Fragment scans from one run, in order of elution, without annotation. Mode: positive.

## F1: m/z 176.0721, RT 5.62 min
[104.047 100] [105.039 32] [133.050 16] [130.060 15] [161.048 9]
[103.055 9] [102.042 5]

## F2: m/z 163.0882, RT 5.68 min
[117.056 100] [93.039 95] [118.045 81] [107.051 58] [163.090 54]
[94.054 46] [101.893 38] [108.075 38] [103.051 38] [106.063 35]
[147.080 33] [120.074 32] [134.084 31] [121.033 30] [105.074 29]
[127.071 29] [135.086 26] [91.037 23] [116.046 19] [119.139 14]
[119.054 10] [106.863 6]

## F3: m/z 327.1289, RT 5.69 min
[110.072 100] [123.081 87] [122.074 44] [325.153 32] [130.066 21]
[299.138 21] [144.045 18] [281.106 18] [107.058 16] [301.115 16]
[135.071 15] [283.119 15] [133.047 15] [115.021 15] [284.097 14]
[282.114 13] [114.033 13] [126.034 12] [96.058 11] [308.127 11]
[129.053 11] [134.068 10] [294.082 10] [152.072 10] [310.091 10]
[136.068 10] [267.095 9] [309.081 8] [113.065 8] [120.048 8]
[131.113 8] [146.046 8] [91.052 7] [101.083 7] [118.066 7]
[98.979 7]

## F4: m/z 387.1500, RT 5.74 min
[387.152 100] [110.071 19] [111.052 11] [385.178 10] [122.070 10]
[123.078 9] [102.093 5] [104.057 4] [368.126 4] [115.020 4]
[261.124 4] [279.121 4] [269.116 3] [326.104 3] [297.123 3]
[370.142 3] [315.099 3] [325.091 3] [139.097 3] [354.258 3]
[257.087 3] [91.048 2] [92.054 2] [135.068 2] [350.265 2]
[253.100 2] [314.122 2] [323.140 2] [355.133 2] [95.063 2]
[142.028 2] [97.037 2] [357.123 2] [99.037 2] [134.047 2]
[294.069 2]

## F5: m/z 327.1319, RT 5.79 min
[327.134 100] [325.136 82] [123.077 69] [107.048 68] [108.046 44]
[110.067 32] [136.075 29] [91.049 26] [282.112 26] [98.059 22]
[310.133 19] [133.055 19] [103.052 17] [301.099 17] [122.055 16]
[293.090 16] [119.058 15] [289.096 14] [309.137 14] [308.162 13]
[144.086 12] [283.124 12] [102.039 11] [294.131 11] [307.115 11]
[124.104 10] [113.028 10] [154.116 9] [137.082 9] [163.150 9]
[115.034 8] [209.114 8] [268.093 8] [270.102 8] [96.063 8]
[100.078 8]

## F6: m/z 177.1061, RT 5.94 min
[130.063 100] [103.050 58] [104.053 18] [102.040 17] [133.050 13]
[118.058 11] [106.054 9] [107.069 9] [135.062 9] [91.048 8]
[134.073 8] [120.060 7] [131.067 6] [156.053 6] [158.060 6]
[109.057 5] [129.039 5] [115.085 5]

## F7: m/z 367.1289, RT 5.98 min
[367.131 100] [130.062 26] [349.120 7] [365.167 4] [318.098 4]
[273.088 2] [332.128 2] [280.100 2] [272.089 2] [96.041 2]
[120.082 2] [266.137 2] [294.113 2] [306.124 2] [123.080 1]
[287.117 1] [116.045 1] [334.116 1] [271.085 1] [107.069 1]
[266.059 1] [275.130 1] [350.133 1] [351.153 1] [270.136 1]
[348.165 1] [131.065 1] [304.093 1] [253.104 1] [234.075 1]
[277.175 1] [301.115 1]

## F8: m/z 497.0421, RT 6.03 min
[249.026 100] [154.009 64] [113.032 32] [169.034 27] [120.081 23]
[250.028 20] [217.000 16] [109.023 13] [155.034 13] [251.022 12]
[141.007 11] [91.048 11] [153.000 9] [94.059 8] [142.963 8]
[146.055 8] [233.996 8] [123.042 8] [218.987 6] [110.035 6]
[271.009 6] [150.050 5] [199.997 5] [118.059 5] [126.979 5]
[495.136 4] [132.070 4] [274.113 4]

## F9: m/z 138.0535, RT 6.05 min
[120.039 100] [96.040 77] [94.020 51] [112.035 41] [121.040 41]
[109.069 28] [80.970 8] [119.858 8]

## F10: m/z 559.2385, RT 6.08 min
[559.235 100] [122.071 13] [429.173 13] [541.223 4] [310.095 3]
[430.166 2] [110.070 2] [311.120 2] [307.124 2] [277.109 2]
[137.087 1] [309.140 1] [312.163 1] [115.020 1] [431.172 1]
[557.167 1] [123.080 1] [308.146 1] [314.149 1] [313.100 1]
[333.152 1] [293.080 1] [270.127 1] [296.110 1] [281.116 1]
[149.079 1] [413.137 1] [118.034 1] [102.031 1] [263.102 1]
[299.061 1] [315.085 1] [124.075 1] [131.068 1] [469.186 1]
[523.222 1]

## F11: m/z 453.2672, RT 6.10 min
[113.073 100] [451.164 67] [227.152 32] [114.057 28] [136.113 27]
[147.093 22] [292.152 21] [393.128 21] [374.177 21] [114.105 19]
[122.063 18] [303.131 17] [410.082 16] [96.042 15] [434.183 14]
[305.075 14] [300.146 13] [107.038 12] [153.147 12] [97.067 12]
[123.082 11] [394.123 11] [334.087 11] [119.075 11] [263.120 11]
[285.105 11] [109.017 10] [139.048 10] [433.208 10] [159.067 10]
[338.178 10] [134.106 10] [114.983 9] [276.088 9] [249.999 9]
[396.185 9]

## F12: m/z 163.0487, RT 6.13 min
[90.027 100] [145.036 75] [92.048 67] [146.027 56] [147.093 42]
[91.041 30] [105.064 30] [145.889 12] [120.041 7]

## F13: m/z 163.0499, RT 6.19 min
[146.026 100] [90.031 28] [107.052 21] [145.039 17] [105.071 15]
[91.032 14] [120.047 14] [103.027 10] [146.171 7] [121.982 6]

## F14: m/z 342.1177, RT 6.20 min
[327.197 100] [163.047 41] [146.025 37] [133.087 36] [147.094 31]
[121.062 23] [123.077 17] [340.170 16] [110.067 13] [297.127 12]
[283.124 12] [120.055 11] [99.040 11] [324.125 11] [322.094 9]
[143.071 9] [105.071 8] [266.110 8] [145.048 8] [323.123 7]
[307.104 7] [264.110 7] [282.118 6] [269.131 6] [275.104 6]
[308.120 6] [328.194 6] [132.059 6] [296.172 6] [116.053 5]
[316.164 5] [326.106 5] [115.056 5] [159.096 5] [89.934 5]
[125.094 5]

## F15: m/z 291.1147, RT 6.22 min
[291.118 100] [143.072 83] [144.076 31] [272.113 26] [115.052 20]
[147.096 16] [117.063 12] [130.063 10] [132.069 9] [273.112 9]
[120.071 8] [131.061 8] [116.069 8] [142.069 7] [289.129 7]
[103.060 6] [121.063 5] [104.045 5] [274.122 4] [148.042 4]
[275.115 4] [258.098 4] [105.036 4] [129.044 3]

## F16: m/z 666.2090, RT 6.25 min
[507.171 100] [403.102 90] [291.116 82] [300.137 76] [287.071 74]
[394.053 68] [375.161 67] [334.120 64] [371.149 64] [332.069 63]
[122.069 62] [393.129 58] [420.188 57] [443.165 57] [295.104 56]
[309.173 53] [366.131 53] [504.171 51] [461.167 50] [275.144 47]
[290.134 47] [505.192 47] [283.102 44] [324.078 44] [310.113 43]
[648.236 43] [322.122 42] [428.173 42] [536.165 42] [391.131 41]
[278.133 41] [297.117 41] [325.130 40] [379.169 40] [402.180 40]
[619.554 40]

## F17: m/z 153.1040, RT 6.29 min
[123.089 100] [107.052 95] [108.072 53] [110.084 47] [121.071 39]
[118.059 35] [95.057 33] [115.059 27] [125.072 27] [135.092 27]
[111.088 26] [94.127 24] [99.015 24] [120.062 22] [109.978 20]
[135.025 16] [119.940 14] [131.078 5]

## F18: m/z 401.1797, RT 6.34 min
[401.178 100] [371.172 17] [399.198 7] [122.069 7] [315.094 4]
[110.059 4] [383.164 3] [382.113 3] [107.051 2] [124.083 2]
[272.105 2] [317.089 2] [341.139 2] [336.113 2] [359.141 2]
[372.167 2] [385.119 2] [288.091 2] [319.089 2] [340.154 2]
[310.042 2] [369.127 1] [123.073 1] [313.078 1] [314.089 1]
[292.080 1] [337.263 1] [355.113 1] [166.087 1] [108.062 1]
[118.061 1] [281.134 1] [323.125 1] [376.125 1] [145.123 1]
[265.127 1]

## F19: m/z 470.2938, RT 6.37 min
[130.064 100] [114.084 18] [291.115 15] [227.140 9] [124.110 9]
[131.067 7] [153.139 5] [292.116 5] [143.078 4]

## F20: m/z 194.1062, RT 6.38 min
[121.049 100] [108.040 98] [107.056 92] [104.050 76] [123.051 58]
[94.033 53] [151.068 52] [115.046 51] [152.066 49] [150.071 46]
[91.053 44] [109.053 44] [93.044 38] [98.998 32] [133.054 32]
[131.078 30] [103.048 29] [110.039 29] [130.076 28] [149.086 28]
[134.056 27] [135.089 27] [96.043 26] [122.043 26] [125.065 26]
[106.038 25] [137.041 25] [100.067 25] [97.072 24] [119.030 24]
[140.089 24] [92.032 22] [105.030 22] [162.055 22] [169.133 22]
[180.084 19]

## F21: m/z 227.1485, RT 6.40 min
[114.061 100] [153.140 59] [86.057 54] [124.110 48] [94.061 34]
[136.117 30] [126.040 27] [111.094 22] [97.058 21] [141.065 20]
[110.052 17] [127.053 17] [126.122 16] [96.043 15] [120.074 15]
[108.042 14] [181.133 13] [125.070 13] [98.038 10] [112.031 9]
[93.050 9] [153.065 9] [146.075 8] [199.139 8] [154.125 7]
[128.104 7] [95.046 7] [122.082 7] [209.127 7] [87.098 6]
[107.082 6] [123.055 6] [143.084 6] [106.059 6] [129.046 6]
[109.081 5]

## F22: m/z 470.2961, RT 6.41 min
[130.065 100] [114.081 20] [227.140 11] [124.108 9] [153.137 7]
[126.130 6] [111.087 6] [291.117 6] [131.067 5] [96.040 4]

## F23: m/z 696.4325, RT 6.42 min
[453.270 100] [454.273 37] [227.148 23] [181.135 14] [153.139 9]
[455.275 4]

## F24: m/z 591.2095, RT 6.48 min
[591.208 100] [110.069 23] [124.083 21] [123.077 18] [461.145 13]
[507.190 4] [282.116 3] [462.139 3] [107.059 3] [125.091 2]
[111.069 2] [502.190 1] [548.206 1] [508.188 1] [463.144 1]
[253.110 1] [525.192 1] [281.094 1] [363.119 1] [108.048 1]
[573.191 1] [368.121 1] [367.153 1]

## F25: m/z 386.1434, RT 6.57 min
[386.147 100] [384.149 4] [320.148 3] [130.063 3] [311.018 3]
[159.069 2] [268.114 2] [96.064 2] [95.061 2] [106.064 2]
[271.082 2] [369.118 2] [368.133 2] [158.057 2] [339.077 2]
[103.064 2] [370.173 2] [91.053 2] [133.056 2] [269.113 2]
[99.039 2] [323.181 1] [366.147 1] [115.052 1] [272.113 1]
[270.000 1] [273.103 1] [151.113 1] [109.074 1] [326.098 1]
[341.118 1] [349.173 1] [102.095 1] [136.079 1] [310.138 1]
[149.070 1]

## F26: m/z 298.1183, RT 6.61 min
[283.103 100] [298.123 73] [130.062 20] [296.143 14] [282.108 14]
[265.087 10] [281.146 9] [146.066 9] [264.090 9] [270.128 8]
[124.081 8] [132.046 8] [123.119 7] [143.072 7] [128.043 7]
[140.063 7] [93.047 6] [102.086 6] [255.130 5] [262.087 5]
[110.053 5] [284.109 5] [135.092 4] [137.068 4] [97.084 4]
[167.084 4] [263.087 4] [279.103 4]

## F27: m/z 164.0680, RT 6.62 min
[95.033 100] [120.064 62] [115.045 29] [105.058 29] [96.033 23]
[149.057 19] [117.058 19] [135.061 18] [130.029 17] [122.055 15]
[107.064 15] [108.068 12] [137.127 11] [104.044 9] [106.062 9]
[129.060 9]

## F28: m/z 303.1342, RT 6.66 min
[134.059 100] [283.107 83] [303.135 70] [284.109 44] [285.120 38]
[152.072 31] [106.062 24] [107.052 19] [124.072 17] [135.062 16]
[301.122 15] [286.121 8] [110.059 7] [263.130 5] [265.086 4]

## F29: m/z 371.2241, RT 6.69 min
[310.136 100] [369.159 90] [296.121 83] [354.159 53] [311.168 30]
[295.122 29] [339.118 25] [293.097 24] [130.060 22] [294.131 22]
[351.107 19] [286.148 19] [307.142 19] [268.090 18] [287.126 18]
[355.152 17] [322.071 16] [338.126 16] [309.103 16] [131.017 15]
[280.106 14] [254.135 14] [298.128 13] [326.148 12] [352.177 12]
[342.200 12] [104.041 12] [263.107 12] [264.111 12] [274.174 12]
[121.026 12] [121.070 12] [260.093 12] [317.104 11] [323.091 11]
[356.186 11]

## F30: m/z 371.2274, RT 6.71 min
[369.149 100] [310.132 56] [354.160 46] [311.140 45] [296.122 37]
[294.106 26] [355.181 25] [270.096 25] [352.164 24] [130.053 24]
[351.213 20] [295.122 19] [257.095 18] [106.994 18] [293.128 18]
[277.094 17] [117.057 16] [326.118 16] [340.122 16] [147.093 15]
[271.117 15] [299.121 15] [353.140 15] [308.125 15] [312.121 13]
[261.089 13] [207.079 11] [302.139 11] [307.127 11] [124.078 11]
[329.131 11] [309.142 11] [97.046 10] [108.050 10] [123.080 10]
[162.096 10]

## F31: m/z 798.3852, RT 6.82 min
[261.123 100] [521.236 32] [262.126 28] [522.242 22] [120.081 7]
[523.242 4] [263.127 4]

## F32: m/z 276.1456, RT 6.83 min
[276.145 100] [123.065 9] [261.129 8] [150.075 7] [105.049 6]
[109.041 6] [118.057 5] [120.077 5] [108.044 5] [121.072 4]
[131.062 4] [135.068 4] [119.059 4] [158.050 4] [134.071 3]
[260.080 3] [248.136 3] [122.051 3] [107.040 3] [103.045 2]
[106.043 2] [91.052 2] [143.077 2] [257.115 2] [216.136 2]
[94.034 2] [122.000 2] [274.153 2] [124.056 2] [273.171 2]
[128.045 2] [151.105 2] [162.091 2] [199.110 2] [232.089 2]
[149.069 2]

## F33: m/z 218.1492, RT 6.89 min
[150.080 100] [108.043 29] [123.065 18] [151.078 12] [133.050 10]
[109.049 9] [162.077 8] [135.055 4] [96.052 4]

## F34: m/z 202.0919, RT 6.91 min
[115.053 100] [130.064 70] [143.072 45] [117.056 38] [98.092 21]
[116.059 18] [142.063 13] [132.077 12] [160.078 12] [158.115 8]
[131.065 8] [112.073 8] [118.061 8] [140.105 7] [103.052 7]
[144.075 5] [104.050 5] [122.093 4]

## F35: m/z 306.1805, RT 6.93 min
[122.068 100] [107.071 83] [289.113 83] [119.126 81] [287.070 81]
[275.232 77] [120.050 75] [287.130 74] [97.054 70] [271.080 68]
[112.031 65] [135.094 65] [288.107 65] [117.061 64] [129.038 61]
[304.101 61] [131.071 59] [132.072 59] [98.069 58] [278.162 58]
[96.084 55] [118.068 54] [124.078 54] [163.076 52] [268.073 52]
[269.098 52] [276.058 52] [276.162 51] [301.156 45] [171.062 43]
[125.067 42] [130.066 41] [144.074 41] [258.112 41] [291.327 41]
[261.084 38]

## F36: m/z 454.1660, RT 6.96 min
[454.165 100] [281.106 81] [426.169 19] [150.075 15] [452.195 14]
[282.101 13] [279.094 8] [382.118 5] [288.110 5] [427.172 5]
[129.043 4] [146.077 4] [295.099 4] [133.059 4] [340.116 4]
[437.157 3] [289.113 3]

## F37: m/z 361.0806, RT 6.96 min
[110.070 100] [123.076 73] [124.085 43] [281.098 17] [107.053 13]
[359.147 12] [150.079 8] [111.064 7] [344.111 6] [282.112 5]
[125.086 5] [108.076 5] [343.110 4] [342.135 4] [130.059 4]

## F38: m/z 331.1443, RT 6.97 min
[331.139 100] [329.111 7] [270.121 4] [296.118 3] [313.126 2]
[288.123 2] [297.123 2] [95.045 2] [122.072 2] [298.122 2]
[312.151 1] [314.173 1] [272.095 1] [291.118 1] [299.056 1]
[137.090 1] [289.130 1] [140.100 1] [267.107 1] [138.053 1]
[172.038 1] [262.099 1] [321.131 1] [110.094 1] [123.080 1]
[321.705 1] [152.069 1] [107.056 1] [301.105 1] [311.008 1]
[125.035 1] [128.052 1] [171.111 1] [222.111 1] [115.008 1]
[115.048 1]

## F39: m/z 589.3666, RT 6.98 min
[306.174 100] [331.135 68] [307.176 23] [332.145 18] [284.197 15]
[270.128 14] [300.117 9] [364.130 8] [308.144 8] [327.818 7]
[587.224 6] [362.037 6] [317.149 6] [277.139 6] [341.127 6]
[413.116 6] [255.109 5] [446.180 5] [288.131 5] [293.137 5]
[272.094 5] [305.913 5] [304.157 5] [398.133 5] [107.093 5]
[289.127 5] [541.147 5] [282.073 4] [431.193 4] [283.088 4]

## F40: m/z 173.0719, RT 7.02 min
[130.059 100] [102.039 88] [113.063 37] [118.049 37] [130.157 33]
[95.059 32] [103.048 31] [105.031 31] [119.061 29] [120.038 29]
[115.067 23] [92.041 14] [129.993 11] [100.995 4]

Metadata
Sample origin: Streptomyces
MS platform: micrOTOF-Q II
Study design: Marine bacteria isolates were grown in A1 liquid medium and extracted with ethyl acetate for molecular networking. Isolates are annotated with insecticidal and cytotoxic activity and origin.
Sample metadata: setting: deep sea; extract: ethyl acetate; material: bacterial culture extract; method: C18 reverse phase, ESI positive, micrOTOF-Q II; insecticidal activity class: C; medium: A1 liquid medium
Dataset: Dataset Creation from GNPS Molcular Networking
